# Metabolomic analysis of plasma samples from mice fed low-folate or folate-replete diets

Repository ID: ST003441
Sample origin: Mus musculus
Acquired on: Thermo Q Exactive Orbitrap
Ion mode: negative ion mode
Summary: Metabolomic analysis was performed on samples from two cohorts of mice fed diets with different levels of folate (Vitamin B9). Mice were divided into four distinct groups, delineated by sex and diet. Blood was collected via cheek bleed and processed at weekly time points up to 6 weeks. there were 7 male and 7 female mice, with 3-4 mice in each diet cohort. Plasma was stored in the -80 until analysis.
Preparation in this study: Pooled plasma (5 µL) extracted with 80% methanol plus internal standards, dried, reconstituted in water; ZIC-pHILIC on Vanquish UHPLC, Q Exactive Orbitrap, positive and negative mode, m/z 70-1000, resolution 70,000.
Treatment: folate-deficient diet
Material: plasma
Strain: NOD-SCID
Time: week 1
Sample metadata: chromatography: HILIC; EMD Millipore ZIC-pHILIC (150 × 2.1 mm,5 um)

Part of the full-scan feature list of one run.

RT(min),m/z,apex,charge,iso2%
9.55,288.110,4.8e4,-,-
9.55,357.940,4.6e4,-,-
9.57,418.001,2.4e5,-,-
9.57,164.000,1.5e5,-,-
9.57,401.947,1.3e5,1,-
9.57,479.924,9.4e4,-,-
9.57,165.092,8.4e4,-,-
9.57,266.088,8.3e4,-,-
9.57,299.970,7.2e4,-,-
9.57,127.077,6.0e4,-,-
9.57,869.579,4.2e4,-,-
9.57,126.056,3.3e4,-,-
9.59,221.801,4.0e5,1,-
9.59,214.833,3.3e5,-,-
9.59,227.794,8.9e4,-,-
9.59,219.809,6.3e4,-,-
9.59,482.093,5.9e4,-,-
9.59,185.155,5.7e4,-,-
9.59,215.812,5.2e4,-,-
9.59,111.020,4.0e4,-,-
9.61,218.807,7.7e4,-,-
9.61,419.958,6.8e4,-,-
9.61,376.951,6.5e4,-,-
9.61,377.947,6.4e4,-,-
9.61,206.011,5.9e4,-,-
9.61,205.160,5.9e4,-,-
9.61,298.973,5.3e4,-,-
9.61,293.082,4.4e4,-,-
9.61,310.997,4.4e4,-,-
9.61,144.111,4.4e4,-,-
9.61,183.103,4.3e4,-,-
9.61,400.951,4.2e4,-,-
9.61,883.588,3.7e4,-,-
9.61,181.966,3.4e4,-,-
9.62,145.051,1.5e5,-,-
9.62,214.811,5.0e4,-,-
9.62,217.809,3.7e4,-,-
9.62,94.984,3.7e4,-,-
9.62,218.011,3.6e4,-,-
9.62,273.008,3.3e4,-,-
9.64,174.829,1.6e5,-,-
9.64,222.044,1.4e5,-,-
9.64,202.120,9.0e4,-,-
9.64,176.827,6.1e4,-,-
9.64,301.059,5.3e4,-,-
9.64,313.052,4.8e4,-,-
9.64,217.813,4.8e4,-,-
9.64,269.964,3.9e4,-,-
9.64,314.041,3.4e4,-,-
9.64,74.994,3.3e4,-,-
9.66,375.951,4.1e5,-,-
9.66,225.796,3.1e5,-,-
9.66,225.100,2.1e5,-,-
9.66,216.811,9.7e4,-,-
9.66,220.808,9.5e4,-,-
9.66,144.067,8.1e4,-,-
9.66,170.046,7.0e4,-,-
9.66,453.928,6.1e4,-,-
9.66,325.079,4.0e4,-,-
9.66,207.037,4.0e4,-,-
9.66,449.109,3.6e4,-,-
9.66,122.968,3.4e4,-,-
9.68,99.045,9.0e4,-,-
9.68,218.812,8.9e4,-,-
9.68,321.131,6.5e4,-,-
9.68,448.200,4.0e4,-,-
9.68,155.072,3.7e4,-,-
9.68,169.124,3.5e4,-,-
9.70,324.094,3.9e5,1,-
9.70,265.020,9.9e4,-,-
9.70,447.949,5.5e4,-,-
9.70,116.960,3.8e4,-,-
9.70,314.730,3.5e4,-,-
9.72,261.073,9.9e4,-,-
9.72,166.030,8.7e4,-,-
9.72,174.955,8.7e4,-,-
9.72,243.063,8.6e4,-,-
9.72,908.401,6.0e4,-,-
9.72,239.066,5.3e4,-,-
9.72,232.047,4.5e4,-,-
9.74,217.083,3.7e5,1,-
9.74,251.032,1.8e5,-,-
9.74,597.602,1.3e5,3,-
9.74,329.031,9.2e4,-,-
9.74,193.036,6.1e4,-,-
9.74,268.902,4.7e4,-,-
9.74,264.109,4.4e4,-,-
9.74,199.073,4.4e4,-,-
9.76,286.912,1.8e5,-,-
9.76,204.052,1.1e5,-,-
9.76,161.057,1.1e5,-,-
9.76,239.141,1.1e5,-,-
9.76,272.087,1.1e5,-,-
9.76,446.153,6.7e4,-,-
9.76,253.042,4.6e4,-,-
9.76,406.904,4.3e4,-,-
9.76,184.062,4.2e4,-,-
9.76,281.087,4.0e4,-,-
9.76,134.048,3.8e4,-,-
9.76,323.063,3.7e4,-,-
9.76,166.010,3.7e4,-,-
9.76,231.982,3.4e4,-,-
9.76,237.903,3.3e4,-,-
9.78,231.060,3.1e5,-,-
9.78,288.106,1.8e5,-,-
9.78,285.987,1.4e5,-,-
9.78,235.067,1.3e5,-,-
9.78,77.029,1.2e5,-,-
9.78,307.115,1.1e5,-,-
9.78,175.062,8.9e4,-,-
9.78,86.025,6.6e4,-,-
9.78,279.001,6.0e4,-,-
9.78,292.085,5.7e4,-,-
9.78,217.072,5.4e4,-,-
9.78,310.903,5.0e4,-,-
9.78,166.994,4.7e4,-,-
9.78,234.922,4.7e4,-,-
9.78,255.040,4.3e4,-,-
9.78,221.155,4.1e4,-,-
9.78,107.039,3.9e4,-,-
9.78,293.080,3.6e4,-,-
9.80,74.025,4.4e5,-,-
9.80,265.083,2.2e5,-,-
9.80,210.932,2.1e5,-,-
9.80,282.008,1.8e5,-,-
9.80,355.979,1.3e5,-,-
9.80,238.109,1.2e5,-,-
9.80,907.900,8.6e4,-,-
9.80,288.909,8.5e4,-,-
9.80,233.925,7.1e4,-,-
9.80,337.968,6.7e4,-,-
9.80,292.892,6.4e4,-,-
9.80,209.935,5.6e4,-,-
9.80,279.998,5.1e4,-,-
9.80,284.991,4.3e4,-,-
9.80,145.992,4.2e4,-,-
9.80,208.010,3.9e4,-,-
9.80,361.046,3.8e4,-,-
9.80,159.993,3.3e4,-,-
9.82,340.068,2.0e5,1,-
9.82,238.040,1.1e5,-,-
9.82,236.031,9.3e4,-,-
9.82,144.028,7.5e4,-,-
9.82,388.015,7.2e4,-,-
9.82,883.540,6.5e4,-,-
9.82,72.009,4.9e4,-,-
9.82,308.043,4.2e4,-,-
9.82,465.992,4.0e4,-,-
9.82,211.098,3.9e4,-,-
9.84,139.007,3.3e5,-,-
9.84,382.101,2.1e5,-,-
9.84,194.906,1.2e5,-,-
9.84,397.989,9.9e4,-,-
9.84,189.041,8.6e4,-,-
9.84,260.078,6.4e4,-,-
9.84,556.167,5.1e4,-,-
9.84,201.077,4.8e4,-,-
9.84,302.056,4.4e4,-,-
9.84,116.047,3.8e4,-,-
9.84,209.031,3.7e4,-,-
9.84,170.083,3.5e4,-,-
9.84,227.093,3.4e4,-,-
9.86,170.997,4.6e5,-,-
9.86,871.597,1.5e5,-,-
9.86,329.125,1.0e5,-,-
9.86,301.114,9.9e4,-,-
9.86,337.079,8.3e4,-,-
9.86,273.071,6.4e4,-,-
9.86,818.858,5.7e4,-,-
9.86,136.992,4.5e4,-,-
9.86,312.732,4.3e4,-,-
9.86,98.398,4.0e4,-,-
9.86,326.126,3.6e4,-,-
9.86,285.135,3.5e4,-,-
9.88,307.104,1.0e5,-,-
9.88,293.043,8.9e4,-,-
9.88,320.012,6.5e4,-,-
9.88,411.128,6.0e4,-,-
9.88,404.003,5.6e4,-,-
9.88,488.163,5.4e4,-,-
9.88,184.002,4.4e4,-,-
9.88,146.000,4.4e4,-,-
9.88,166.041,3.5e4,-,-
9.88,162.077,3.5e4,-,-
9.90,102.056,4.3e5,-,-
9.90,321.096,1.6e5,-,-
9.90,299.104,1.4e5,-,-
9.90,191.057,1.1e5,-,-
9.90,129.033,1.1e5,-,-
9.90,873.611,6.9e4,-,-
9.90,174.080,5.9e4,-,-
9.90,337.063,5.9e4,-,-
9.90,208.021,5.8e4,-,-
9.90,389.145,5.0e4,-,-
9.90,354.153,4.4e4,-,-
9.90,383.105,3.9e4,-,-
9.90,93.019,3.9e4,-,-
9.90,210.066,3.5e4,-,-
9.90,219.171,3.5e4,-,-
9.90,181.087,3.3e4,-,-
9.92,151.057,4.6e5,-,-
9.92,343.124,4.3e5,1,-
9.92,168.028,3.3e5,-,-
9.92,107.067,2.1e5,-,-
9.92,315.082,1.4e5,-,-
9.92,131.078,1.2e5,-,-
9.92,309.081,7.4e4,-,-
9.92,763.567,6.8e4,-,-
9.92,133.046,6.2e4,-,-
9.92,343.113,6.2e4,-,-
9.92,343.078,5.4e4,-,-
9.92,131.122,4.9e4,-,-
9.92,356.041,4.7e4,-,-
9.92,131.077,4.6e4,-,-
9.92,327.110,4.5e4,-,-
9.92,357.135,4.3e4,-,-
9.92,214.035,4.2e4,-,-
9.92,359.045,3.7e4,-,-
9.92,381.081,3.7e4,-,-
9.94,306.077,3.3e5,-,-
9.94,349.138,2.7e5,-,-
9.94,365.106,2.0e5,-,-
9.94,321.086,1.5e5,-,-
9.94,371.120,1.3e5,-,-
9.94,157.062,1.2e5,-,-
9.94,175.086,1.2e5,-,-
9.94,516.206,1.1e5,-,-
9.94,321.142,7.8e4,-,-
9.94,212.045,7.6e4,-,-
9.94,151.063,6.3e4,-,-
9.94,582.256,5.4e4,-,-
9.94,562.186,4.9e4,-,-
9.94,359.099,3.6e4,-,-
9.96,348.055,3.2e5,-,-
9.96,132.080,1.1e5,-,-
9.96,185.057,1.0e5,-,-
9.96,568.246,9.6e4,-,-
9.96,269.076,6.5e4,-,-
9.96,182.059,6.2e4,-,-
9.96,387.141,5.5e4,-,-
9.96,327.157,5.4e4,-,-
9.96,819.360,4.7e4,-,-
9.96,546.250,4.3e4,-,-
9.96,178.060,3.6e4,-,-
9.98,212.835,3.0e5,-,-
9.98,385.177,1.8e5,1,-
9.98,268.050,1.5e5,-,-
9.98,426.032,6.1e4,-,-
9.98,155.035,5.1e4,-,-
9.98,408.022,3.8e4,-,-
9.98,239.116,3.7e4,-,-
10.00,283.105,2.9e5,1,-
10.00,177.041,2.2e5,-,-
10.00,236.063,1.3e5,-,-
10.00,393.149,1.0e5,-,-
10.00,230.047,5.4e4,-,-
10.00,216.052,4.4e4,-,-
10.00,281.015,4.2e4,-,-
10.00,203.068,3.7e4,-,-
10.00,363.133,3.5e4,-,-
10.00,131.091,3.5e4,-,-
10.00,305.088,3.3e4,-,-
10.02,267.073,1.1e5,-,-
10.02,120.070,3.4e4,-,-
10.04,300.050,4.6e5,1,-
10.04,136.044,1.6e5,-,-
10.04,142.051,1.4e5,-,-
10.04,329.109,7.1e4,-,-
10.04,307.081,5.3e4,-,-
10.04,356.101,4.5e4,-,-
10.04,379.122,4.5e4,-,-
10.04,186.041,3.8e4,-,-
10.04,302.036,3.6e4,-,-
10.04,334.127,3.3e4,-,-
10.05,334.119,1.4e5,-,-
10.05,137.035,5.5e4,-,-
10.07,245.013,1.7e5,-,-
10.07,182.044,9.5e4,-,-
10.07,252.019,4.2e4,-,-
10.07,331.127,3.9e4,-,-
10.07,284.038,3.6e4,-,-
10.07,348.130,3.3e4,-,-
10.09,136.038,3.6e5,-,-
10.09,92.048,3.5e5,-,-
10.09,292.061,2.1e5,-,-
10.09,133.028,2.0e5,-,-
10.09,297.071,1.8e5,-,-
10.09,115.004,1.5e5,-,-
10.09,388.984,1.3e5,-,-
10.09,119.030,1.2e5,-,-
10.09,139.045,1.1e5,-,-
10.09,174.997,4.6e4,-,-
10.09,266.035,3.5e4,-,-
10.11,159.023,3.8e5,-,-
10.11,115.040,3.3e5,-,-
10.11,136.044,2.3e5,-,-
10.11,119.017,2.2e5,-,-
10.11,154.013,2.2e5,-,-
10.11,218.067,1.4e5,-,-
10.11,287.050,7.0e4,-,-
10.11,624.149,6.5e4,-,-
10.11,383.974,5.5e4,-,-
10.11,243.063,4.6e4,-,-
10.11,474.148,4.5e4,-,-
10.11,194.005,4.2e4,-,-
10.11,251.004,3.9e4,-,-
10.11,141.056,3.7e4,-,-
10.11,419.012,3.6e4,-,-
10.13,199.016,7.7e4,-,-
10.13,331.037,6.9e4,-,-
10.13,311.007,5.8e4,-,-
10.13,272.054,5.5e4,-,-
10.13,326.027,5.4e4,-,-
10.13,335.063,3.7e4,-,-
10.15,156.031,1.5e5,-,-
10.15,479.158,6.8e4,-,-
10.15,137.047,6.3e4,-,-
10.15,382.095,4.2e4,-,-
10.15,365.003,3.8e4,-,-
10.17,326.962,3.3e5,1,-
10.17,248.984,2.4e5,-,-
10.17,212.963,1.5e5,-,-
10.17,202.036,6.0e4,-,-
10.17,240.001,5.7e4,-,-
10.17,290.100,5.6e4,-,-
10.17,74.025,4.8e4,-,-
10.17,343.021,4.8e4,-,-
10.17,513.124,3.9e4,-,-
10.17,386.929,3.8e4,-,-
10.17,286.094,3.3e4,-,-
10.19,192.989,1.7e5,-,-
10.19,216.831,1.3e5,-,-
10.19,254.035,1.2e5,-,-
10.19,264.041,7.2e4,-,-
10.19,404.939,7.1e4,-,-
10.19,211.002,6.4e4,-,-
10.19,216.811,5.9e4,-,-
10.19,154.999,5.0e4,-,-
10.21,172.831,9.4e4,-,-
10.21,241.095,7.4e4,-,-
10.21,218.807,5.4e4,-,-
10.21,162.049,5.2e4,-,-
10.21,334.948,4.3e4,-,-
10.21,174.829,4.1e4,-,-
10.21,141.092,3.5e4,-,-
10.21,370.870,3.3e4,-,-
10.23,286.912,1.8e5,-,-
10.23,168.837,1.3e5,-,-
10.23,268.086,1.3e5,1,-
10.23,147.041,7.5e4,-,-
10.23,288.910,6.5e4,-,-
10.23,205.072,6.0e4,-,-
10.23,116.929,5.9e4,-,-
10.23,218.812,5.6e4,-,-
10.23,214.811,4.2e4,-,-
10.23,252.956,3.8e4,-,-
10.23,215.812,3.7e4,-,-
10.23,98.398,3.7e4,-,-
10.23,343.996,3.6e4,-,-
10.25,164.057,2.3e5,-,-
10.25,292.892,1.5e5,-,-
10.25,210.932,1.3e5,-,-
10.25,233.925,1.0e5,-,-
10.25,310.903,1.0e5,-,-
10.25,277.057,9.1e4,-,-
10.25,220.808,6.5e4,-,-
10.25,272.884,3.6e4,-,-
10.25,268.902,3.5e4,-,-
10.25,229.072,3.4e4,-,-
10.25,284.137,3.3e4,-,-
10.27,208.935,3.6e5,-,-
10.27,73.030,1.8e5,-,-
10.27,216.811,5.3e4,-,-
10.27,467.142,3.6e4,-,-
10.27,293.892,3.6e4,-,-
10.27,396.866,3.4e4,-,-
10.27,209.935,3.3e4,-,-
10.29,648.202,7.0e4,-,-
10.29,215.093,3.9e4,-,-
10.31,173.958,2.7e5,-,-
10.31,296.087,2.5e5,1,-
10.31,78.959,1.4e5,-,-
10.31,278.001,5.4e4,-,-
10.31,319.028,3.9e4,-,-
10.33,210.029,3.4e5,-,-
10.33,95.980,2.6e5,-,-
10.33,357.105,1.2e5,-,-
10.33,256.094,8.3e4,-,-
10.33,318.069,6.8e4,-,-
10.33,411.091,4.9e4,-,-
10.33,141.067,4.8e4,-,-
10.33,98.398,4.0e4,-,-
10.33,253.033,4.0e4,-,-
10.35,203.068,2.4e5,-,-
10.35,198.955,1.7e5,-,-
10.35,112.041,1.7e5,-,-
10.35,232.011,1.7e5,-,-
10.35,166.015,1.4e5,-,-
10.35,133.015,1.0e5,-,-
10.35,122.025,9.4e4,-,-
